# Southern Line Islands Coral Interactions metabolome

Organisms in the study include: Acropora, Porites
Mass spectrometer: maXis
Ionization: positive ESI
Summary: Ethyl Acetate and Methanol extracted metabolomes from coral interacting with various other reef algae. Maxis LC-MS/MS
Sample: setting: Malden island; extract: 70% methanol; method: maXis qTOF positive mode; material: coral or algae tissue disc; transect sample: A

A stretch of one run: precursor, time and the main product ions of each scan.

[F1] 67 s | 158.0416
115.996: 100, 107.020: 66, 117.005: 49, 144.114: 37, 107.987: 36, 88.976: 32, 106.988: 31, 134.082: 31, 102.078: 30, 125.008: 29, 51.030: 28, 135.008: 26, 114.124: 25, 132.013: 24, 140.993: 23, 99.000: 22, 113.014: 22, 112.140: 20.

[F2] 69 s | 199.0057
157.011: 100, 138.985: 93, 152.990: 84, 176.022: 76, 175.013: 67, 134.128: 49, 167.002: 43, 120.989: 41, 171.120: 39, 134.969: 39, 116.957: 37, 170.129: 31, 159.011: 30, 158.016: 28, 141.083: 27, 156.018: 27, 122.989: 26, 161.938: 22.

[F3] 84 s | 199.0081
175.014: 100, 138.986: 78, 107.017: 47, 159.005: 47, 159.043: 45, 100.957: 43, 157.003: 43, 126.119: 41, 140.996: 40, 126.072: 39, 155.015: 39, 140.956: 38, 157.998: 38, 101.975: 37, 110.071: 36, 177.026: 36, 110.030: 35, 193.035: 35.

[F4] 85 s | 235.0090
235.010: 100, 208.981: 76, 175.032: 54, 117.992: 48, 136.955: 48, 137.009: 45, 160.972: 43, 186.977: 41, 117.116: 40, 140.951: 39, 175.174: 39, 184.954: 38, 213.018: 38, 123.002: 36, 132.932: 36, 151.012: 35, 174.966: 35, 200.983: 35.

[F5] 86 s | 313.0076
294.988: 100, 257.997: 65, 119.117: 61, 216.940: 51, 289.003: 48, 256.962: 46, 237.932: 45, 118.079: 44, 195.960: 43, 105.094: 41, 294.949: 41, 203.104: 40, 258.960: 40, 109.123: 39, 180.159: 38, 260.970: 35, 263.969: 35, 172.979: 34.

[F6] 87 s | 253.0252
235.008: 100, 198.981: 67, 216.991: 56, 155.963: 55, 237.009: 49, 194.015: 48, 250.923: 46, 152.987: 46, 193.024: 42, 182.957: 40, 218.986: 39, 235.076: 39, 241.124: 38, 199.977: 37, 129.021: 36, 225.158: 36, 201.969: 32, 120.977: 31.

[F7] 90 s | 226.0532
138.999: 100, 157.012: 72, 130.982: 58, 118.995: 43, 128.967: 40, 120.984: 39, 173.954: 38, 117.001: 37, 125.964: 37, 136.979: 37, 113.977: 36, 154.006: 36, 167.001: 36, 98.987: 35, 161.953: 34, 191.051: 34, 175.029: 30, 100.955: 29.

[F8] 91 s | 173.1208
138.984: 100, 156.998: 98, 134.975: 57, 171.063: 33, 111.108: 27, 116.960: 26, 139.991: 25, 120.951: 23, 118.974: 22, 110.942: 20, 146.988: 11, 135.916: 9.

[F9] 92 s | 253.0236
235.007: 100, 216.989: 65, 237.005: 43, 167.958: 29, 195.964: 28, 237.125: 28, 242.982: 28, 236.014: 27, 201.971: 27, 222.965: 27, 229.066: 26, 198.983: 25, 122.978: 25, 167.002: 23, 157.014: 22, 233.018: 22, 130.040: 21, 208.220: 21.

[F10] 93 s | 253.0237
235.012: 100, 237.004: 49, 218.992: 24, 151.002: 23, 141.057: 20, 134.892: 19, 133.132: 19, 216.992: 19, 198.980: 19, 212.992: 17, 239.981: 17, 98.998: 17, 213.969: 17, 236.008: 16, 136.965: 15, 143.057: 15, 210.094: 15, 239.094: 15.

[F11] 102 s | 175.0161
138.985: 100, 157.004: 96, 117.006: 92, 107.017: 84, 159.008: 65, 175.018: 48, 139.984: 47, 117.982: 41, 150.054: 40, 92.910: 37, 135.965: 37, 116.964: 33, 146.094: 29, 113.967: 26, 140.915: 25, 122.975: 24, 120.979: 20, 121.008: 20.

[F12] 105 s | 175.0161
138.987: 100, 157.001: 90, 175.014: 63, 140.992: 47, 117.004: 46, 107.017: 44, 122.980: 33, 106.988: 27, 134.012: 27, 113.990: 26, 68.923: 23, 120.989: 22, 97.979: 22, 138.966: 22, 157.998: 22, 63.000: 21, 128.136: 21, 141.995: 21.

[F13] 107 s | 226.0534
126.999: 100, 138.997: 74, 118.992: 69, 104.984: 52, 121.956: 51, 157.020: 45, 89.962: 44, 120.987: 43, 149.969: 43, 116.997: 42, 128.084: 42, 187.053: 41, 148.994: 41, 117.988: 38, 182.941: 37, 152.987: 36, 163.968: 36, 99.000: 34.

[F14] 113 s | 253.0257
235.009: 100, 198.981: 94, 236.005: 83, 200.976: 57, 168.971: 55, 146.954: 46, 199.971: 44, 140.951: 43, 238.012: 42, 166.995: 39, 253.026: 35, 216.989: 34, 163.950: 33, 228.946: 33, 171.983: 32, 115.042: 31, 158.966: 31, 232.920: 31.

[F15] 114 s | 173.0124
138.987: 100, 157.001: 47, 158.008: 31, 122.980: 30, 152.990: 26, 120.980: 25, 134.976: 24, 118.961: 23, 131.082: 22, 140.998: 22, 116.961: 20, 156.117: 20, 92.975: 11.

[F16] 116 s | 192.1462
124.997: 100, 150.135: 60, 87.959: 58, 114.978: 46, 116.957: 46, 157.008: 44, 118.961: 43, 107.103: 41, 134.973: 41, 106.098: 39, 104.074: 37, 140.993: 33, 134.098: 31, 123.984: 14.

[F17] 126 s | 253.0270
198.980: 100, 216.993: 48, 235.006: 38, 213.972: 28, 155.963: 27, 166.019: 26, 197.958: 26, 217.976: 25, 237.008: 25, 140.953: 24, 180.963: 23, 157.951: 23, 185.014: 23, 138.999: 22, 225.035: 22, 200.002: 21, 183.952: 20, 235.032: 18.

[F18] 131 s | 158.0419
134.010: 100, 97.981: 67, 134.973: 54, 106.990: 43, 143.018: 40, 125.006: 37, 115.997: 34, 135.017: 32, 107.989: 32, 116.964: 32, 118.003: 30, 100.953: 29, 107.019: 27, 117.966: 25, 89.015: 13.

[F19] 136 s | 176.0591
138.988: 100, 140.991: 48, 122.982: 29, 157.001: 27, 139.988: 25, 158.138: 20, 117.008: 20, 124.039: 19, 158.998: 19, 100.975: 17, 113.930: 16, 120.983: 15, 134.971: 15, 161.161: 13, 120.953: 12, 92.925: 8, 157.049: 4.

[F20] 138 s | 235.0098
198.986: 100, 150.999: 45, 200.994: 45, 216.999: 35, 235.008: 35, 177.946: 34, 125.006: 33, 180.962: 32, 132.980: 30, 157.016: 30, 165.092: 30, 136.955: 29, 181.965: 29, 216.928: 29, 193.101: 28, 218.991: 28, 200.915: 26, 116.961: 23.

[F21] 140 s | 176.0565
138.986: 100, 157.004: 74, 159.008: 56, 120.982: 53, 122.979: 51, 140.992: 46, 123.977: 43, 152.144: 34, 116.961: 32, 134.011: 30, 93.926: 27, 134.973: 27, 100.979: 27, 94.932: 26, 151.063: 26, 130.061: 25, 173.068: 23, 150.992: 22.

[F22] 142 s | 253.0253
216.995: 100, 235.005: 47, 218.986: 43, 214.922: 40, 198.984: 39, 195.003: 38, 165.132: 36, 212.025: 36, 185.028: 35, 237.015: 34, 186.052: 33, 155.953: 32, 200.974: 32, 199.981: 29, 215.965: 24.

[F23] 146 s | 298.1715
136.097: 100, 137.100: 63, 232.981: 51, 113.992: 49, 248.938: 42, 284.954: 41, 161.174: 36, 206.932: 30, 183.957: 29, 230.989: 28, 277.985: 27, 119.060: 26, 99.036: 25, 165.046: 20.

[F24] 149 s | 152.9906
134.977: 100, 135.980: 44, 135.119: 37, 116.963: 35, 117.960: 31, 146.044: 30, 118.969: 27, 119.987: 27, 130.054: 22, 110.036: 17.

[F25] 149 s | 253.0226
198.980: 100, 235.011: 58, 216.996: 50, 116.965: 32, 185.982: 25, 151.002: 24, 233.976: 24, 138.999: 23, 200.992: 22, 140.951: 21, 177.145: 19, 107.007: 19, 237.009: 17, 180.964: 17, 196.973: 16, 218.983: 16, 176.053: 14, 156.987: 13.

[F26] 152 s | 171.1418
134.978: 100, 116.962: 61, 152.991: 41, 106.990: 34, 116.913: 34, 163.011: 32.

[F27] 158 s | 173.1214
157.002: 100, 120.979: 42, 134.977: 38, 138.988: 31, 89.005: 28, 92.929: 25, 116.960: 24, 159.121: 21, 107.015: 20, 111.003: 18, 139.163: 9.

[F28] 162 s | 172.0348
138.985: 100, 116.962: 65, 134.973: 32, 135.026: 32, 136.976: 32, 157.006: 31, 152.990: 28, 109.013: 27, 120.966: 27, 90.925: 12.

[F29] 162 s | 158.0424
125.007: 100, 97.982: 64, 134.009: 57, 115.996: 57, 106.989: 43, 137.017: 33, 106.965: 32, 115.078: 30, 133.068: 26, 117.004: 25, 130.049: 25, 78.933: 24, 135.008: 24, 88.975: 21, 107.024: 21, 116.086: 20, 144.145: 20, 134.975: 20.

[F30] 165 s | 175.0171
138.986: 100, 120.984: 87, 140.996: 65, 157.002: 60, 116.961: 58, 139.986: 57, 102.116: 55, 175.017: 55, 159.007: 41, 163.948: 39, 45.967: 37, 68.081: 34, 164.001: 34, 117.006: 33, 98.998: 31, 122.983: 31, 162.996: 28, 65.061: 26.
